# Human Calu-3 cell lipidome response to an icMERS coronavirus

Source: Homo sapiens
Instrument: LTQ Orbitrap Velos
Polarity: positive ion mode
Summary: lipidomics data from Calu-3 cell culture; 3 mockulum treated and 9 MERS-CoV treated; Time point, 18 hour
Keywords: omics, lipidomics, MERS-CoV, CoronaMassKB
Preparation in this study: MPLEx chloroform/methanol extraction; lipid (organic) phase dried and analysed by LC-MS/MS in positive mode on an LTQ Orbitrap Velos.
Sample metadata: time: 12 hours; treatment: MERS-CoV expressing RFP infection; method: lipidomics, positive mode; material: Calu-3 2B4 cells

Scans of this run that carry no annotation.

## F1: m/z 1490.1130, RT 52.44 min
(732.6061 92)
(746.6616 12)
(758.6091 100)
(772.6369 13)
(915.5944 5)
(941.6743 6)
(1431.0713 6)

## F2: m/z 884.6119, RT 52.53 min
(184.0847 42)
(261.1927 17)
(339.2505 31)
(343.3458 30)
(476.3988 92)
(504.4545 16)
(510.6833 18)
(602.3572 17)
(606.7996 16)
(627.5610 17)
(630.3377 33)
(699.6295 33)
(758.5616 42)
(783.8676 17)
(824.6702 100)
(839.7642 16)
(865.9237 30)
(868.3006 37)

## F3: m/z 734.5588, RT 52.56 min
(184.0114 100)
(184.9727 29)
(186.0043 10)

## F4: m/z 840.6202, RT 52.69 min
(629.8060 7)
(641.7658 6)
(653.7575 9)
(654.7156 12)
(655.7615 100)
(782.6549 86)
(822.8333 8)

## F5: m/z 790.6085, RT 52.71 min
(184.0433 55)
(524.4109 6)
(591.6541 23)
(603.7272 3)
(604.6996 3)
(605.7083 37)
(649.7925 6)
(692.6141 10)
(730.6570 6)
(731.7825 6)
(732.7228 100)

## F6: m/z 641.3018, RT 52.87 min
(249.2710 3)
(267.2268 76)
(339.9957 32)
(621.8080 4)
(622.7858 4)
(624.1928 100)

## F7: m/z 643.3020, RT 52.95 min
(93.0692 45)
(95.0849 89)
(97.1005 47)
(109.1009 94)
(111.1162 46)
(121.1008 30)
(123.1169 40)
(135.1161 32)
(137.1322 51)
(191.1800 43)
(267.2667 100)
(294.9344 28)
(299.1340 31)
(314.8357 34)
(339.9998 38)
(342.0012 44)
(417.6712 27)
(563.8847 35)

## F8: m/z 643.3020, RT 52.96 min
(203.1701 4)
(249.2409 6)
(267.2053 51)
(268.2824 27)
(285.3233 11)
(340.1057 6)
(341.1889 14)
(342.0590 19)
(359.3300 11)
(625.6053 26)
(626.3417 100)

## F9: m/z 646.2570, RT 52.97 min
(168.1332 18)
(189.2211 19)
(303.3362 18)
(343.1990 23)
(346.2886 22)
(359.4066 20)
(360.3536 25)
(439.5128 15)
(569.7872 24)
(570.8160 15)
(571.6655 24)
(584.8503 14)
(586.7266 13)
(590.3546 24)
(600.2359 14)
(627.7460 62)
(628.7357 100)
(629.5862 30)

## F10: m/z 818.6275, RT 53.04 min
(183.9748 37)
(207.9427 6)
(553.2556 5)
(605.5841 31)
(606.5606 28)
(607.6592 82)
(619.6810 12)
(631.8303 7)
(633.7234 40)
(635.6450 12)
(649.6636 6)
(677.8032 7)
(720.6086 37)
(731.8167 8)
(759.5629 100)
(760.7056 64)
(780.7385 10)
(800.8286 8)

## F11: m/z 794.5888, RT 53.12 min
(183.9969 100)
(185.0094 15)
(186.1010 4)
(403.3483 3)
(605.6210 11)
(607.7206 22)
(608.7097 12)
(609.7226 28)
(611.5568 7)
(651.6557 6)
(652.7046 10)
(653.6376 45)
(671.5441 5)
(735.7410 10)
(736.6669 3)
(751.5434 10)
(752.6340 6)
(776.7951 9)

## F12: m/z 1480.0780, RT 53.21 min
(720.7280 48)
(721.6946 97)
(722.6526 81)
(723.7125 28)
(734.7166 10)
(735.6586 11)
(736.7826 17)
(758.6609 39)
(759.6744 84)
(760.6919 100)
(761.7663 48)
(773.7562 27)
(774.8265 11)
(845.7473 7)
(847.6498 7)
(942.8027 7)
(944.0588 7)
(1422.2037 13)

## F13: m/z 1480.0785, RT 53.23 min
(96.1167 4)
(98.9834 4)
(121.1126 4)
(124.9995 11)
(137.1097 4)
(159.0380 4)
(184.0732 100)
(185.0775 12)
(228.0238 4)
(254.1352 4)
(333.4141 4)
(785.7861 5)
(1070.4207 5)
(1395.0477 5)

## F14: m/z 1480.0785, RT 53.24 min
(720.6751 68)
(721.6915 79)
(722.6714 25)
(734.7629 9)
(735.8063 13)
(736.8124 5)
(758.6931 72)
(759.6886 100)
(760.6814 36)
(772.7462 11)
(773.7676 14)
(774.7670 7)
(904.7277 4)
(941.8113 4)
(1420.1838 6)
(1421.1827 7)

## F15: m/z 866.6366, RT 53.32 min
(655.6709 13)
(681.6442 11)
(806.7272 4)
(808.6107 100)
(848.8199 7)

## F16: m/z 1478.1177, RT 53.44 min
(720.5787 94)
(732.6696 5)
(734.6335 12)
(746.7599 4)
(758.6119 100)
(772.6895 15)
(903.7607 6)
(941.7423 8)
(1419.0685 5)

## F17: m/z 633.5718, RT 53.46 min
(164.1036 25)
(178.1827 32)
(267.2550 58)
(268.3047 60)
(269.2674 24)
(273.3307 28)
(274.2680 84)
(275.3299 37)
(291.2971 25)
(292.2895 87)
(293.3375 29)
(343.3519 45)
(347.3437 45)
(348.4044 86)
(349.3758 100)
(559.6612 75)
(577.4948 38)
(615.6093 99)

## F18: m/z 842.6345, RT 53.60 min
(183.9704 100)
(556.5104 4)
(631.5777 5)
(655.6368 15)
(656.7121 13)
(657.6491 96)
(659.6244 6)
(744.7635 4)
(783.5461 25)
(784.7036 55)
(824.7916 6)

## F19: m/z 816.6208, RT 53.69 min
(183.9741 4)
(605.7140 22)
(629.7032 4)
(631.6722 100)
(675.6478 11)
(718.6418 6)
(757.5763 9)
(758.6271 9)

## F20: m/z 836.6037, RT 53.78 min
(183.9648 100)
(184.9587 24)
(186.0454 9)
(651.5883 69)
(749.6270 8)
(754.5557 7)

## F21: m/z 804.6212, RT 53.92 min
(605.6595 100)
(621.6855 5)
(649.6448 20)
(744.7020 3)
(745.6372 25)
(746.6842 48)

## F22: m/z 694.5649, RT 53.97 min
(184.0732 100)
(185.0768 25)
(186.0777 11)

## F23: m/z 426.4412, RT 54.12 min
(102.1090 21)
(175.0886 25)
(209.1482 34)
(259.2500 17)
(268.2294 23)
(323.4028 20)
(327.3480 32)
(333.9625 23)
(339.3657 33)
(342.0644 18)
(354.3612 25)
(363.3926 15)
(366.4305 44)
(383.3339 18)
(384.4675 17)
(390.8227 26)
(409.4838 100)
(410.4507 16)

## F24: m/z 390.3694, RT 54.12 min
(135.1135 4)
(150.8319 3)
(153.9487 4)
(188.1928 3)
(292.3000 69)
(328.6829 3)
(374.9638 3)
(390.3707 100)

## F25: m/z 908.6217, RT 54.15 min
(282.9561 23)
(287.1296 28)
(504.3653 27)
(528.4361 33)
(591.6001 27)
(626.6368 37)
(649.8140 42)
(766.7208 25)
(768.6738 49)
(797.6405 23)
(821.5735 38)
(822.7135 29)
(848.6532 75)
(849.7678 64)
(864.2187 22)
(886.7754 42)
(890.6281 100)
(891.8796 48)

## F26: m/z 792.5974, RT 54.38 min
(184.0565 47)
(606.7017 5)
(607.6939 15)
(651.6437 100)

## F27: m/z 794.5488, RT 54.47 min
(183.9968 100)
(184.9453 16)
(611.5589 11)
(652.6219 7)
(735.5308 47)

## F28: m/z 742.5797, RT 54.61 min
(184.0561 41)
(601.6422 100)
(682.6396 24)
(683.6197 12)

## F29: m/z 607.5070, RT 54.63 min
(135.0471 4)
(225.0998 4)
(261.2676 3)
(265.2492 10)
(266.1992 8)
(267.2176 4)
(277.2843 3)
(279.2068 100)
(291.2438 3)
(299.2815 3)
(309.3072 6)
(353.4188 4)
(495.3354 4)
(533.6338 3)
(551.3354 26)
(571.5912 3)
(589.6568 13)

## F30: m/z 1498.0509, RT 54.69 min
(716.7394 6)
(730.9056 5)
(731.8198 22)
(732.6283 65)
(746.7950 5)
(749.6089 4)
(766.6675 100)
(767.7161 21)
(780.6559 15)
(782.7189 6)
(792.6530 8)
(793.7748 4)
(794.7643 7)
(808.6874 9)
(915.7257 6)
(949.6919 19)
(950.7196 27)
(1439.1252 5)
